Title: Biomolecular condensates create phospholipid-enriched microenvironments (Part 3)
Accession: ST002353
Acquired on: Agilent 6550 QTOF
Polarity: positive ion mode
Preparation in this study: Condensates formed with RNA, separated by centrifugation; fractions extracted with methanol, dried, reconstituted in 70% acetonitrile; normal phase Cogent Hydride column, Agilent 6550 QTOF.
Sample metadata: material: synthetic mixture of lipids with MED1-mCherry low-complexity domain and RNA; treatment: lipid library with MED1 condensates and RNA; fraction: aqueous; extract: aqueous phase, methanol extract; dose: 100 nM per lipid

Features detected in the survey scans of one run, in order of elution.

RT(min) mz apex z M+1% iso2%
1.65 335.185 1.2e4 - - -
1.65 435.270 1.1e4 - - -
1.65 297.174 1.1e4 - - -
1.65 433.250 1.0e4 - - -
1.65 139.110 1.0e4 - - -
1.65 151.109 1.0e4 - - -
1.65 428.381 1.0e4 - - -
1.65 344.207 9.9e3 - - -
1.65 281.208 9.7e3 - - -
1.65 318.225 9.6e3 - - -
1.65 305.173 9.6e3 - - -
1.65 284.183 9.4e3 - - -
1.65 381.189 9.4e3 - - -
1.65 321.167 9.1e3 - - -
1.65 274.200 8.8e3 - - -
1.67 149.008 3.9e4 - - -
1.67 319.225 1.6e4 - - -
1.67 383.983 1.5e4 - - -
1.67 346.009 1.4e4 - - -
1.67 402.245 1.3e4 - - -
1.67 383.206 1.1e4 - - -
1.67 374.216 1.1e4 - - -
1.67 218.138 1.1e4 - - -
1.67 307.151 1.0e4 - - -
1.68 283.153 3.5e4 - - -
1.68 437.372 3.0e4 - - -
1.68 265.142 2.6e4 - - -
1.68 367.210 2.4e4 - - -
1.68 365.195 1.7e4 - - -
1.68 418.243 1.0e4 - - -
1.70 172.096 3.8e4 - - -
1.70 318.190 1.9e4 - - -
1.73 686.541 4.0e4 - - -
1.73 600.468 3.4e4 - - -
1.73 159.076 3.2e4 - - -
1.73 177.087 3.0e4 - - -
1.73 224.164 2.6e4 - - -
1.73 211.132 2.6e4 - - -
1.75 281.247 2.8e4 - - -
1.75 253.214 1.8e4 - - -
1.75 143.080 1.6e4 - - -
1.76 903.397 1.8e4 - - -
1.78 251.186 2.8e4 - - -
1.85 150.988 3.7e4 - - -
1.85 788.609 2.5e4 - - -
1.85 590.206 2.3e4 - - -
1.85 573.179 2.2e4 - - -
1.86 292.114 2.7e4 - - -
1.86 296.129 1.9e4 - - -
1.86 236.097 1.3e4 - - -
1.88 253.215 1.8e4 - - -
1.88 314.095 1.8e4 - - -
1.90 860.667 4.0e4 1 49 -
1.90 329.095 3.3e4 - - -
1.90 89.034 2.7e4 - - -
1.91 272.187 1.5e4 - - -
1.91 264.145 1.4e4 - - -
1.93 327.289 2.5e4 - - -
1.93 272.222 1.7e4 - - -
1.93 199.096 1.4e4 - - -
1.93 197.153 1.3e4 - - -
1.93 338.234 1.3e4 - - -
1.93 721.093 1.2e4 - - -
1.93 265.145 1.1e4 - - -
1.93 218.138 9.2e3 - - -
1.95 255.231 3.4e4 1 28 -
1.95 192.086 2.1e4 - - -
1.95 287.192 2.1e4 - - -
1.95 311.294 2.0e4 - - -
1.95 268.067 1.9e4 - - -
1.95 370.224 1.8e4 - - -
1.95 278.180 1.8e4 - - -
1.95 371.075 1.8e4 - - -
1.95 339.289 1.7e4 - - -
1.95 217.107 1.7e4 - - -
1.95 349.346 1.7e4 - - -
1.95 421.334 1.6e4 - - -
1.95 223.168 1.6e4 - - -
1.95 165.090 1.5e4 - - -
1.95 239.126 1.5e4 - - -
1.95 169.086 1.4e4 - - -
1.95 275.163 1.4e4 - - -
1.95 181.048 1.3e4 - - -
1.95 243.195 1.3e4 - - -
1.95 279.230 1.3e4 - - -
1.95 335.229 1.3e4 - - -
1.95 235.169 1.2e4 - - -
1.95 302.236 1.2e4 - - -
1.95 259.193 1.2e4 - - -
1.95 223.131 1.1e4 - - -
1.95 145.096 1.0e4 - - -
1.95 344.207 8.9e3 - - -
1.95 202.144 8.7e3 - - -
1.96 321.129 4.3e4 - - -
1.96 149.022 4.2e4 - - -
1.96 255.159 3.6e4 - - -
1.96 269.211 3.6e4 1 25 -
1.96 269.247 3.6e4 1 27 -
1.96 255.194 3.2e4 1 30 -
1.96 335.330 3.2e4 - - -
1.96 227.199 3.1e4 - - -
1.96 313.273 3.1e4 - - -
1.96 241.215 3.0e4 - - -
1.96 283.263 2.8e4 - - -
1.96 299.258 2.8e4 - - -
1.96 285.242 2.5e4 - - -
1.96 213.149 2.5e4 - - -
1.96 323.184 2.4e4 - - -
1.96 257.175 2.4e4 - - -
1.96 291.262 2.4e4 - - -
1.96 271.226 2.3e4 - - -
1.96 309.171 2.3e4 - - -
1.96 271.190 2.2e4 - - -
1.96 279.160 2.1e4 - - -
1.96 299.222 2.1e4 - - -
1.96 243.159 2.0e4 - - -
1.96 229.143 2.0e4 - - -
1.96 251.192 1.7e4 - - -
1.96 161.095 1.7e4 - - -
1.96 181.122 1.7e4 - - -
1.96 280.190 1.7e4 - - -
1.96 267.229 1.7e4 - - -
1.96 287.224 1.6e4 - - -
1.96 277.249 1.6e4 - - -
1.96 301.238 1.6e4 - - -
1.96 203.105 1.5e4 - - -
1.96 314.271 1.5e4 - - -
1.96 259.156 1.5e4 - - -
1.96 355.285 1.5e4 - - -
1.96 197.117 1.5e4 - - -
1.96 256.263 1.4e4 - - -
1.96 155.071 1.4e4 - - -
1.96 258.207 1.4e4 - - -
1.96 329.271 1.4e4 - - -
1.96 492.389 1.4e4 - - -
1.96 199.169 1.4e4 - - -
1.96 353.305 1.4e4 - - -
1.96 286.239 1.4e4 - - -
1.96 185.117 1.4e4 - - -
1.96 241.144 1.3e4 - - -
1.96 269.138 1.3e4 - - -
1.96 227.128 1.3e4 - - -
1.96 225.184 1.3e4 - - -
1.96 249.109 1.3e4 - - -
1.96 220.141 1.3e4 - - -
1.96 191.105 1.3e4 - - -
1.96 261.240 1.3e4 - - -
1.96 273.207 1.3e4 - - -
1.96 219.103 1.3e4 - - -
1.96 239.199 1.2e4 - - -
1.96 301.211 1.2e4 - - -
1.96 370.334 1.2e4 - - -
1.96 706.452 1.2e4 - - -
1.96 327.079 1.2e4 - - -
1.96 289.247 1.1e4 - - -
1.96 213.112 1.1e4 - - -
1.96 193.122 1.1e4 - - -
1.96 360.275 1.1e4 - - -
1.96 318.225 1.1e4 - - -
1.96 253.143 1.1e4 - - -
1.96 198.185 1.1e4 - - -
1.96 274.203 1.1e4 - - -
1.96 201.111 1.1e4 - - -
1.96 270.170 1.1e4 - - -
1.96 367.320 1.0e4 - - -
1.96 235.130 1.0e4 - - -
1.96 254.212 9.8e3 - - -
1.96 369.251 9.6e3 - - -
1.96 141.090 9.3e3 - - -
1.96 583.414 9.2e3 - - -
1.96 383.319 8.7e3 - - -
1.98 165.054 3.8e4 - - -
1.98 353.232 3.5e4 - - -
1.98 227.164 3.5e4 - - -
1.98 241.182 3.2e4 - - -
1.98 391.284 3.1e4 1 31 -
1.98 209.156 3.1e4 - - -
1.98 297.278 2.8e4 - - -
1.98 283.226 2.6e4 - - -
1.98 195.136 2.5e4 - - -
1.98 273.170 2.5e4 - - -
1.98 313.237 2.4e4 - - -
1.98 285.206 2.4e4 - - -
1.98 149.059 2.3e4 - - -
1.98 239.158 2.3e4 - - -
1.98 213.184 2.2e4 - - -
1.98 370.258 2.1e4 - - -
1.98 432.238 2.1e4 - - -
1.98 355.320 1.9e4 - - -
1.98 313.159 1.9e4 - - -
1.98 342.226 1.9e4 - - -
1.98 171.137 1.7e4 - - -
1.98 307.201 1.7e4 - - -
1.98 246.170 1.6e4 - - -
1.98 325.309 1.6e4 - - -
1.98 232.118 1.5e4 - - -
1.98 341.270 1.5e4 - - -
1.98 215.127 1.5e4 - - -
1.98 127.050 1.5e4 - - -
1.98 121.051 1.5e4 - - -
1.98 285.134 1.5e4 - - -
1.98 211.169 1.4e4 - - -
1.98 253.179 1.4e4 - - -
1.98 372.316 1.4e4 - - -
1.98 111.044 1.4e4 - - -
1.98 342.304 1.4e4 - - -
1.98 300.256 1.3e4 - - -
1.98 473.265 1.3e4 - - -
1.98 357.296 1.3e4 - - -
1.98 328.287 1.2e4 - - -
1.98 383.352 1.2e4 - - -
1.98 346.259 1.2e4 - - -
1.98 265.214 1.2e4 - - -
1.98 332.242 1.2e4 - - -
1.98 179.106 1.1e4 - - -
1.98 265.252 1.1e4 - - -
1.98 216.124 1.1e4 - - -
1.98 232.156 1.1e4 - - -
1.98 322.295 1.1e4 - - -
1.98 288.217 1.1e4 - - -
1.98 333.204 1.0e4 - - -
1.98 302.198 1.0e4 - - -
1.98 242.180 9.7e3 - - -
1.98 388.306 9.6e3 - - -
1.98 125.096 8.7e3 - - -
1.98 400.343 8.4e3 - - -
2.00 371.314 3.0e4 - - -
2.00 368.254 2.9e4 - - -
2.00 173.083 2.9e4 - - -
2.00 311.256 2.5e4 - - -
2.00 263.232 2.2e4 - - -
2.00 325.273 2.0e4 - - -
2.00 267.195 2.0e4 - - -
2.00 109.100 1.5e4 - - -
2.00 363.361 1.3e4 - - -
2.00 243.123 1.2e4 - - -
2.00 281.175 1.2e4 - - -
2.00 281.210 1.2e4 - - -
2.00 195.102 1.2e4 - - -
2.00 305.269 1.1e4 - - -
2.00 358.297 1.1e4 - - -
2.00 569.435 1.1e4 - - -
2.00 374.290 1.1e4 - - -
2.00 329.235 1.1e4 - - -
2.00 225.114 1.0e4 - - -
2.00 185.153 1.0e4 - - -
2.00 123.044 9.8e3 - - -
2.00 261.161 9.8e3 - - -
2.00 269.176 9.6e3 - - -
2.00 200.129 8.8e3 - - -
2.01 746.562 4.0e4 1 43 -
2.01 207.065 3.0e4 - - -
2.01 327.254 1.8e4 - - -
2.01 265.181 1.7e4 - - -
2.01 199.133 1.5e4 - - -
2.01 255.124 1.4e4 - - -
2.01 249.222 1.4e4 - - -
2.01 367.991 1.4e4 - - -
2.01 135.116 1.2e4 - - -
2.01 254.141 1.2e4 - - -
2.01 323.294 9.0e3 - - -
2.01 296.201 8.4e3 - - -
2.03 354.229 4.3e4 - - -
2.03 312.190 3.7e4 - - -
2.03 312.211 3.0e4 - - -
2.03 227.181 3.0e4 - - -
2.03 267.123 1.9e4 - - -
2.03 249.185 1.5e4 - - -
2.03 369.336 1.5e4 - - -
2.03 330.264 1.4e4 - - -
2.03 935.643 1.4e4 - - -
2.03 214.121 1.2e4 - - -
2.03 283.189 1.1e4 - - -
2.03 399.346 1.1e4 - - -
2.03 411.383 1.0e4 - - -
2.03 414.285 9.7e3 - - -
2.05 297.242 3.1e4 - - -
2.05 212.164 2.9e4 - - -
2.05 230.175 2.5e4 - - -
2.05 341.196 1.9e4 - - -
2.05 301.141 1.6e4 - - -
2.05 89.070 1.5e4 - - -
2.05 186.076 1.3e4 - - -
2.05 346.009 1.3e4 - - -
2.05 536.416 1.3e4 - - -
2.05 369.301 1.1e4 - - -
2.05 397.367 1.1e4 - - -
2.05 356.318 1.1e4 - - -
2.05 309.279 1.0e4 - - -
2.05 367.357 9.6e3 - - -
2.05 221.149 9.4e3 - - -
2.05 298.200 9.3e3 - - -
2.05 413.361 7.8e3 - - -
2.06 148.060 3.4e4 - - -
2.06 328.212 1.8e4 - - -
2.06 832.635 1.5e4 - - -
2.06 353.340 1.3e4 - - -
2.06 186.112 1.3e4 - - -
2.06 337.316 9.5e3 - - -
2.06 381.372 8.9e3 - - -
2.06 411.376 8.8e3 - - -
2.08 317.057 2.9e4 - - -
2.08 289.140 1.2e4 - - -
2.08 185.079 1.2e4 - - -
2.08 97.039 1.1e4 - - -
2.08 297.202 8.5e3 - - -
2.08 903.397 7.1e3 - - -
2.10 114.091 2.9e4 - - -
2.10 585.430 1.5e4 - - -
2.10 308.280 1.2e4 - - -
2.10 202.144 7.0e3 - - -
2.11 218.102 4.2e4 - - -
2.11 341.304 2.4e4 - - -
2.11 934.640 1.9e4 - - -
2.11 615.487 1.4e4 - - -
2.11 170.082 1.2e4 - - -
2.11 227.128 1.1e4 - - -
2.11 287.124 1.0e4 - - -
2.11 261.165 9.0e3 - - -
2.11 309.240 8.5e3 - - -
2.11 133.100 7.9e3 - - -
2.11 228.165 7.7e3 - - -
2.11 425.399 7.0e3 - - -
2.13 187.096 2.0e4 - - -
2.13 354.285 1.4e4 - - -
2.13 728.588 1.4e4 - - -
2.13 427.378 1.1e4 - - -
2.13 166.096 1.0e4 - - -
2.13 234.099 8.3e3 - - -
2.15 191.099 1.2e4 - - -
2.15 269.976 7.5e3 - - -
2.15 181.158 6.4e3 - - -
2.16 319.227 1.3e4 - - -
2.16 344.281 1.2e4 - - -
2.16 202.107 7.7e3 - - -
2.16 393.057 7.1e3 - - -
2.18 258.119 1.6e4 - - -
2.18 610.123 1.5e4 - - -
2.18 281.204 9.7e3 - - -
2.18 155.079 9.5e3 - - -
2.18 205.083 8.9e3 - - -
2.18 417.961 8.7e3 - - -
2.18 196.047 8.4e3 - - -
2.18 266.172 7.2e3 - - -
2.18 139.075 6.9e3 - - -
2.19 250.130 1.9e4 - - -
2.19 176.091 1.9e4 - - -
2.19 223.167 1.2e4 - - -
2.19 191.091 1.1e4 - - -
2.19 306.203 7.0e3 - - -
2.19 721.507 6.2e3 - - -
2.19 300.217 5.9e3 - - -
2.21 904.693 2.8e4 1 51 -
2.21 122.096 2.2e4 - - -
2.21 157.060 8.7e3 - - -
2.21 230.117 8.6e3 - - -
2.21 524.538 7.3e3 - - -
2.21 229.180 7.2e3 - - -
2.21 700.557 6.8e3 - - -
2.21 125.095 6.7e3 - - -
2.23 233.189 9.9e3 - - -
2.24 224.165 1.8e4 - - -
2.24 249.100 1.5e4 - - -
2.24 284.136 9.4e3 - - -
2.24 206.142 9.0e3 - - -
2.24 686.542 8.3e3 - - -
2.24 269.176 6.9e3 - - -
2.24 614.572 6.5e3 - - -
2.26 922.010 9.9e3 - - -
2.26 228.137 8.4e3 - - -
2.26 461.363 7.1e3 - - -
2.28 111.054 3.5e4 - - -
2.28 239.162 1.5e4 - - -
2.28 286.115 8.3e3 - - -
2.28 373.950 7.0e3 - - -
2.28 174.077 6.0e3 - - -
2.28 188.093 5.2e3 - - -
2.29 790.588 2.7e4 1 43 -
2.29 313.983 1.8e4 - - -
2.29 221.172 9.7e3 - - -
2.29 412.281 6.0e3 - - -
2.31 772.613 1.8e4 - - -
2.31 357.298 8.7e3 - - -
2.31 268.014 8.6e3 - - -
2.31 173.089 8.2e3 - - -
2.31 295.972 7.7e3 - - -
2.31 580.442 6.9e3 - - -
2.31 100.075 6.9e3 - - -
2.31 297.203 6.0e3 - - -
2.31 644.494 5.6e3 - - -
2.33 141.065 1.8e4 - - -
2.33 550.627 1.3e4 1 46 -
2.33 71.036 7.6e3 - - -
2.33 329.232 6.1e3 - - -
2.34 222.147 2.4e4 - - -
2.34 35.058 1.2e4 - - -
2.34 332.049 9.9e3 - - -
2.34 388.394 8.5e3 - - -
2.34 280.140 8.0e3 - - -
2.34 171.064 7.6e3 - - -
